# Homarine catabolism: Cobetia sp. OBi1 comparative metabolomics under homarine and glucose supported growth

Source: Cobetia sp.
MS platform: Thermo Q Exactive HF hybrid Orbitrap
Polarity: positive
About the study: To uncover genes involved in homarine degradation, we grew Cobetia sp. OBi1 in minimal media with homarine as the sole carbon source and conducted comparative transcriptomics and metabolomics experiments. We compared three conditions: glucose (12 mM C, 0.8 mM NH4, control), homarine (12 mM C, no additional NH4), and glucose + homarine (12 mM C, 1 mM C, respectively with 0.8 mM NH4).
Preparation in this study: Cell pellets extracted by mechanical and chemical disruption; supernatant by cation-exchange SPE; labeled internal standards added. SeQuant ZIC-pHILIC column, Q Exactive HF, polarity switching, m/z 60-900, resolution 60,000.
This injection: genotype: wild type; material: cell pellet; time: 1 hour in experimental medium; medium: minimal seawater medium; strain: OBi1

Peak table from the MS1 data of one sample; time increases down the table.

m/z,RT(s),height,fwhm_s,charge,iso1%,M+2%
120.091,147,1.0e4,33,-,-,-
394.353,147,9.0e3,6,-,-,-
230.248,148,7.3e4,59,-,-,-
123.081,148,1.7e4,13,-,-,-
126.128,148,1.4e4,43,-,-,-
237.912,149,4.5e4,116,-,-,-
235.081,149,2.0e4,71,-,-,-
135.048,149,1.4e4,32,-,-,-
108.058,149,1.1e4,57,-,-,-
237.947,149,1.0e4,82,-,-,-
170.970,150,1.5e4,18,-,-,-
399.972,150,1.4e4,131,-,-,-
140.986,150,9.9e3,116,-,-,-
78.956,150,9.7e3,37,-,-,-
194.887,151,9.0e3,28,-,-,-
245.096,151,8.4e3,32,-,-,-
526.432,151,8.1e3,11,-,-,-
67.042,151,7.9e3,27,-,-,-
162.009,152,6.0e4,246,-,-,-
250.942,152,2.4e4,111,-,-,-
442.869,152,1.1e4,65,-,-,-
208.181,152,1.1e4,66,-,-,-
207.018,152,9.1e3,44,-,-,-
252.940,154,2.5e4,45,-,-,-
456.027,154,9.9e3,32,-,-,-
219.900,154,9.9e3,61,-,-,-
117.111,155,9.6e3,30,-,-,-
152.949,155,9.1e3,24,-,-,-
164.007,157,2.5e4,239,-,-,-
161.092,157,1.8e4,39,-,-,-
120.066,157,1.3e4,25,-,-,-
122.072,158,3.6e4,5,-,-,-
123.080,158,1.5e4,21,-,-,-
339.088,158,1.2e4,141,-,-,-
157.061,158,9.1e3,21,-,-,-
146.060,160,1.2e4,22,-,-,-
429.017,160,1.1e4,41,-,-,-
117.139,160,1.0e4,26,-,-,-
396.110,160,9.4e3,57,-,-,-
192.889,160,9.0e3,24,-,-,-
721.507,160,8.7e3,27,-,-,-
151.092,161,1.1e4,16,-,-,-
302.196,161,8.0e3,34,-,-,-
115.069,162,2.6e4,19,-,-,-
287.062,162,1.1e4,29,-,-,-
171.186,162,9.8e3,60,-,-,-
476.168,162,8.4e3,15,-,-,-
239.176,162,8.2e3,36,-,-,-
139.076,162,7.9e3,22,-,-,-
148.073,163,1.1e4,19,-,-,-
188.958,165,1.3e4,178,-,-,-
153.091,165,8.6e3,19,-,-,-
218.154,165,8.0e3,32,-,-,-
183.169,166,8.5e3,29,-,-,-
213.094,167,8.8e3,8,-,-,-
139.098,167,7.9e3,7,-,-,-
405.024,170,7.9e3,6,-,-,-
403.026,171,1.4e4,114,-,-,-
157.061,171,9.0e3,8,-,-,-
277.200,173,2.8e4,259,-,-,-
251.985,173,1.0e4,20,-,-,-
364.233,173,8.1e3,34,-,-,-
399.110,174,2.2e4,154,-,-,-
552.872,174,1.3e4,98,-,-,-
265.080,175,1.2e4,37,-,-,-
120.091,175,9.2e3,6,-,-,-
101.060,175,8.9e3,19,-,-,-
99.045,175,8.1e3,13,-,-,-
168.096,176,8.3e4,32,-,-,-
189.020,176,1.2e4,205,-,-,-
384.359,176,1.0e4,18,-,-,-
478.865,176,8.4e3,9,-,-,-
721.507,176,8.1e3,4,-,-,-
681.484,177,1.1e4,102,-,-,-
221.898,177,7.9e3,45,-,-,-
313.997,178,6.7e4,158,-,-,-
272.970,178,6.4e4,154,-,-,-
170.093,178,3.7e4,44,-,-,-
145.979,178,1.4e4,119,-,-,-
337.047,178,8.4e3,46,-,-,-
181.015,178,8.1e3,10,-,-,-
175.039,179,4.3e4,22,-,-,-
335.979,179,2.4e4,116,-,-,-
123.081,179,1.7e4,30,-,-,-
312.230,179,9.7e3,31,-,-,-
136.022,179,9.1e3,8,-,-,-
121.102,179,9.0e3,32,-,-,-
139.988,179,8.3e3,30,-,-,-
112.062,180,1.0e5,18,-,-,-
96.056,180,4.4e4,20,-,-,-
120.056,180,2.5e4,15,-,-,-
216.067,180,1.5e4,33,-,-,-
134.097,180,1.1e4,29,-,-,-
97.051,180,1.1e4,14,-,-,-
182.191,180,7.9e3,44,-,-,-
131.076,181,4.5e4,15,-,-,-
122.060,181,1.0e4,35,-,-,-
121.051,181,8.6e3,4,-,-,-
150.092,182,9.2e3,47,-,-,-
294.952,183,2.1e4,95,-,-,-
123.081,184,1.8e4,20,-,-,-
136.087,184,1.2e4,5,-,-,-
239.945,184,1.0e4,87,-,-,-
179.064,184,9.5e3,86,-,-,-
128.144,184,9.1e3,27,-,-,-
452.395,184,8.5e3,25,-,-,-
354.052,185,3.6e4,151,-,-,-
397.974,185,2.6e4,116,-,-,-
148.097,185,2.2e4,25,-,-,-
287.105,185,1.7e4,30,-,-,-
370.963,185,1.7e4,153,-,-,-
520.355,185,1.1e4,44,-,-,-
318.192,185,9.7e3,50,-,-,-
312.910,185,9.6e3,42,-,-,-
185.184,185,8.7e3,6,-,-,-
334.223,185,8.5e3,8,-,-,-
377.005,185,7.9e3,19,-,-,-
294.164,186,1.4e4,25,-,-,-
166.059,186,1.3e4,105,-,-,-
115.076,186,1.0e4,43,-,-,-
158.097,186,8.6e3,13,-,-,-
191.013,187,9.7e3,16,-,-,-
186.222,187,9.0e3,24,-,-,-
185.128,187,8.5e3,5,-,-,-
456.884,187,8.3e3,18,-,-,-
359.054,187,8.0e3,32,-,-,-
152.949,188,9.6e3,51,-,-,-
92.071,188,9.1e3,11,-,-,-
199.144,188,8.0e3,5,-,-,-
189.124,189,9.9e3,36,-,-,-
67.042,189,8.6e3,55,-,-,-
315.159,190,8.9e3,9,-,-,-
320.207,190,8.6e3,5,-,-,-
174.186,190,8.1e3,5,-,-,-
172.153,190,8.0e3,29,-,-,-
215.139,191,1.6e4,45,-,-,-
285.099,191,1.2e4,48,-,-,-
364.233,191,8.3e3,7,-,-,-
175.054,192,7.9e3,9,-,-,-
443.032,193,9.7e3,111,-,-,-
663.454,193,9.1e3,9,-,-,-
291.106,194,1.6e4,45,-,-,-
126.128,194,1.1e4,89,-,-,-
152.107,194,9.1e3,20,-,-,-
334.223,195,1.0e4,24,-,-,-
108.058,195,8.8e3,20,-,-,-
219.098,195,8.6e3,8,-,-,-
120.091,195,8.4e3,16,-,-,-
197.104,196,1.2e4,21,-,-,-
185.184,196,8.5e3,10,-,-,-
121.040,197,1.5e4,79,-,-,-
429.017,198,1.0e4,66,-,-,-
461.273,199,9.4e3,13,-,-,-
78.956,200,1.1e4,39,-,-,-
157.061,200,8.5e3,20,-,-,-
114.067,201,1.2e4,154,-,-,-
180.102,201,1.1e4,19,-,-,-
199.144,201,8.2e3,15,-,-,-
150.078,202,1.1e4,22,-,-,-
118.062,202,9.2e3,20,-,-,-
456.027,202,8.8e3,16,-,-,-
123.081,203,1.5e4,11,-,-,-
150.055,203,1.1e4,19,-,-,-
176.092,204,1.1e4,32,-,-,-
139.087,204,9.1e3,16,-,-,-
227.269,204,8.7e3,37,-,-,-
112.087,205,7.0e4,8,-,-,-
140.082,205,4.9e4,16,-,-,-
102.067,205,3.2e4,5,-,-,-
89.072,205,3.1e4,10,-,-,-
122.072,205,3.0e4,7,-,-,-
117.066,205,2.2e4,6,-,-,-
136.087,205,1.5e4,48,-,-,-
142.098,205,1.3e4,22,-,-,-
125.079,206,4.2e4,22,-,-,-
168.066,206,2.8e4,34,-,-,-
172.081,206,9.0e3,7,-,-,-
154.123,206,8.9e3,63,-,-,-
128.107,206,8.6e3,26,-,-,-
152.068,206,8.3e3,20,-,-,-
124.112,206,7.9e3,8,-,-,-
97.085,207,4.7e4,41,-,-,-
170.101,207,4.0e4,24,-,-,-
98.061,207,2.5e4,92,-,-,-
444.867,207,8.6e3,5,-,-,-
119.084,207,8.1e3,9,-,-,-
105.954,208,1.6e4,187,-,-,-
189.095,208,1.2e4,23,-,-,-
226.180,208,1.2e4,60,-,-,-
120.091,208,1.0e4,12,-,-,-
117.139,208,9.3e3,16,-,-,-
183.169,208,9.1e3,17,-,-,-
124.040,209,8.0e4,36,-,-,-
474.894,209,1.3e4,116,-,-,-
136.022,209,8.3e3,7,-,-,-
94.046,210,9.2e3,19,-,-,-
154.080,211,6.7e4,19,-,-,-
108.058,211,9.7e3,23,-,-,-
172.091,212,1.1e5,16,1,10,-
141.066,212,3.5e4,22,-,-,-
